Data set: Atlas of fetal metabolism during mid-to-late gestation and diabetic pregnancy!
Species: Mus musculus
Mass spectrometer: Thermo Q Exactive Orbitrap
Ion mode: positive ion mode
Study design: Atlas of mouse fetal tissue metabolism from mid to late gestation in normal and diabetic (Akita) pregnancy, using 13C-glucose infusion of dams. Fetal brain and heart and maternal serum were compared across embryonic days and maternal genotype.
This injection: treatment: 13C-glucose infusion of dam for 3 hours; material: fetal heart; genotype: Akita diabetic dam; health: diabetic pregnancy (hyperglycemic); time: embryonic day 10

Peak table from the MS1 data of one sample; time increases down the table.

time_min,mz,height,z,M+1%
2.63,161.0917,5.7e4,-,-
2.63,241.2029,5.3e4,-,-
2.63,384.5810,4.8e4,-,-
2.63,152.0996,4.7e4,-,-
2.68,166.1071,2.4e5,-,-
2.68,262.0233,2.4e5,-,-
2.68,213.0653,1.0e5,-,-
2.68,170.0921,1.0e5,-,-
2.68,280.2079,1.0e5,-,-
2.68,148.0965,9.9e4,-,-
2.68,214.1067,9.2e4,-,-
2.68,97.0399,8.8e4,-,-
2.68,155.0812,8.0e4,-,-
2.68,205.0855,3.8e4,-,-
2.73,250.0927,1.3e5,-,-
2.73,149.0805,7.7e4,-,-
2.73,202.1486,6.8e4,-,-
2.73,163.0961,4.4e4,-,-
2.73,308.1694,3.6e4,-,-
2.78,304.2989,3.3e5,1,21
2.78,380.0858,2.4e5,-,-
2.78,210.0792,1.1e5,-,-
2.78,189.1231,7.4e4,-,-
2.78,191.0446,4.5e4,-,-
2.78,252.1084,4.4e4,-,-
2.83,144.9819,1.9e5,-,-
2.83,138.0547,1.9e5,-,-
2.83,196.1176,1.4e5,-,-
2.83,160.1077,1.1e5,-,-
2.83,212.0596,7.7e4,-,-
2.83,237.1328,7.4e4,-,-
2.83,118.1227,6.9e4,-,-
2.83,244.9968,6.2e4,-,-
2.83,210.1097,6.0e4,-,-
2.83,102.0916,5.5e4,-,-
2.83,212.1050,5.3e4,-,-
2.83,215.0447,5.3e4,-,-
2.83,180.0652,4.2e4,-,-
2.83,269.1598,4.0e4,-,-
2.83,272.1488,3.2e4,-,-
2.83,143.0812,3.2e4,-,-
2.88,168.1016,1.5e5,-,-
2.88,146.0267,6.7e4,-,-
2.88,150.0547,3.2e4,-,-
2.93,221.0149,1.1e5,-,-
2.93,158.0809,1.1e5,-,-
2.93,240.9998,7.5e4,-,-
2.93,122.0236,7.1e4,-,-
2.93,170.0809,6.8e4,-,-
2.93,236.0442,6.6e4,-,-
2.98,168.0653,1.2e5,-,-
2.98,146.9800,8.5e4,-,-
3.03,176.0914,1.6e5,-,-
3.03,190.0495,1.5e5,-,-
3.03,219.1334,5.0e4,-,-
3.03,213.0755,3.3e4,-,-
3.03,148.0424,2.8e4,-,-
3.03,113.0711,2.6e4,-,-
3.03,245.1490,2.6e4,-,-
3.03,260.1599,2.6e4,-,-
3.09,219.0180,3.2e5,1,7
3.09,317.1486,2.2e5,-,-
3.09,163.0499,1.3e5,-,-
3.09,240.1015,5.6e4,-,-
3.09,452.0868,4.8e4,-,-
3.09,172.0423,4.8e4,-,-
3.09,462.1504,4.5e4,-,-
3.09,203.0912,4.0e4,-,-
3.09,229.0815,3.9e4,-,-
3.09,242.9966,2.3e4,-,-
3.09,291.1407,2.2e4,-,-
3.09,151.0612,2.1e4,-,-
3.14,148.1329,2.4e5,-,-
3.14,101.0600,2.1e5,-,-
3.14,116.0707,1.3e5,-,-
3.14,111.0554,6.2e4,-,-
3.14,283.1030,4.0e4,-,-
3.14,154.0608,3.4e4,-,-
3.14,203.1023,3.3e4,-,-
3.14,88.0220,3.0e4,-,-
3.19,208.1177,6.6e4,-,-
3.19,218.0558,3.5e4,-,-
3.19,187.0572,3.0e4,-,-
3.19,316.1610,2.7e4,-,-
3.24,258.0731,8.3e4,-,-
3.24,113.0347,6.8e4,-,-
3.24,178.1070,3.3e4,-,-
3.24,211.1436,2.4e4,-,-
3.24,304.2473,1.8e4,-,-
3.30,202.1070,3.7e5,1,11
3.30,272.1169,7.1e4,-,-
3.30,234.1502,6.0e4,-,-
3.30,228.2681,5.8e4,-,-
3.30,220.2053,4.4e4,-,-
3.30,217.0817,3.7e4,-,-
3.30,136.0503,3.7e4,-,-
3.30,378.0703,2.8e4,-,-
3.30,164.0666,1.8e4,-,-
3.35,271.1132,1.7e5,-,-
3.35,261.0280,7.4e4,-,-
3.35,156.0289,6.0e4,-,-
3.35,220.1319,3.4e4,-,-
3.35,220.0725,3.2e4,-,-
3.35,210.0970,2.3e4,-,-
3.35,256.0585,1.8e4,-,-
3.40,453.1864,1.1e5,1,21
3.40,220.0794,7.1e4,-,-
3.40,269.1003,4.0e4,-,-
3.40,390.2222,3.6e4,-,-
3.40,151.1115,1.8e4,-,-
3.46,150.1122,2.8e5,-,-
3.46,97.0400,1.3e5,-,-
3.46,461.2091,1.1e5,1,24
3.46,220.1088,1.1e5,-,-
3.46,212.0864,7.5e4,-,-
3.46,220.1275,6.6e4,-,-
3.46,165.1133,3.3e4,-,-
3.46,177.1117,3.3e4,-,-
3.46,182.0558,3.0e4,-,-
3.46,261.1201,2.9e4,-,-
3.46,268.1535,2.1e4,-,-
3.46,264.0811,1.7e4,-,-
3.46,245.1125,1.6e4,-,-
3.51,323.1803,1.8e5,1,14
3.51,479.1906,1.3e5,1,26
3.51,273.1200,9.8e4,1,25
3.51,258.1078,8.8e4,-,-
3.51,212.0839,8.1e4,-,-
3.51,191.0483,7.9e4,-,-
3.51,221.1152,4.9e4,-,-
3.51,246.1139,4.7e4,-,-
3.51,90.0554,4.3e4,-,-
3.51,270.2783,3.5e4,-,-
3.51,212.0747,3.1e4,-,-
3.51,324.0907,2.3e4,-,-
3.51,98.0233,2.0e4,-,-
3.51,388.1954,1.7e4,-,-
3.51,450.2118,1.7e4,-,-
3.56,196.0635,2.2e5,-,-
3.56,182.1020,1.6e5,-,-
3.56,220.0824,1.2e5,-,-
3.56,184.0965,1.1e5,-,-
3.56,167.0447,8.6e4,-,-
3.56,178.0529,5.0e4,-,-
3.56,186.0758,4.1e4,-,-
3.56,127.0155,3.9e4,-,-
3.56,220.1030,3.5e4,-,-
3.56,187.1154,3.0e4,-,-
3.56,125.0596,2.9e4,-,-
3.56,213.0516,2.8e4,-,-
3.56,138.0216,2.6e4,-,-
3.56,296.0886,2.5e4,-,-
3.56,219.0797,2.3e4,-,-
3.56,464.2049,2.1e4,-,-
3.56,268.0562,1.9e4,-,-
3.62,156.0401,1.5e5,-,-
3.62,140.0703,9.3e4,-,-
3.62,180.0862,9.0e4,-,-
3.62,355.1713,8.1e4,-,-
3.62,162.0660,6.0e4,-,-
3.62,136.0437,5.6e4,-,-
3.62,218.1020,4.9e4,-,-
3.62,303.1414,3.4e4,-,-
3.62,192.0863,2.9e4,-,-
3.62,246.1442,2.9e4,-,-
3.62,218.0451,2.7e4,-,-
3.62,342.2013,2.4e4,-,-
3.62,272.1488,2.3e4,-,-
3.62,220.0998,1.9e4,-,-
3.67,162.0758,3.4e5,-,-
3.67,144.0653,1.6e5,-,-
3.67,114.0550,1.5e5,-,-
3.67,137.0587,1.1e5,-,-
3.67,303.1330,8.6e4,1,24
3.67,255.1438,6.0e4,-,-
3.67,347.1485,5.5e4,-,-
3.67,248.1691,4.4e4,-,-
3.67,140.0452,3.1e4,-,-
3.67,328.1382,3.0e4,-,-
3.67,250.1279,2.9e4,-,-
3.67,194.1019,2.8e4,-,-
3.67,171.0760,2.7e4,-,-
3.67,175.1074,2.6e4,-,-
3.67,259.1283,2.4e4,-,-
3.67,242.1125,2.3e4,-,-
3.67,361.1388,2.2e4,-,-
3.67,231.1426,2.1e4,-,-
3.72,142.0860,2.3e5,1,9
3.72,155.0448,2.0e5,-,-
3.72,128.0705,1.3e5,-,-
3.72,136.0798,4.8e4,-,-
3.72,220.0317,4.3e4,-,-
3.72,136.0561,4.2e4,-,-
3.72,168.0322,3.7e4,-,-
3.72,276.1257,3.2e4,-,-
3.72,136.0558,3.1e4,-,-
3.72,498.1638,2.3e4,-,-
3.72,154.0721,2.1e4,-,-
3.72,161.0805,2.0e4,-,-
3.72,332.1848,1.8e4,-,-
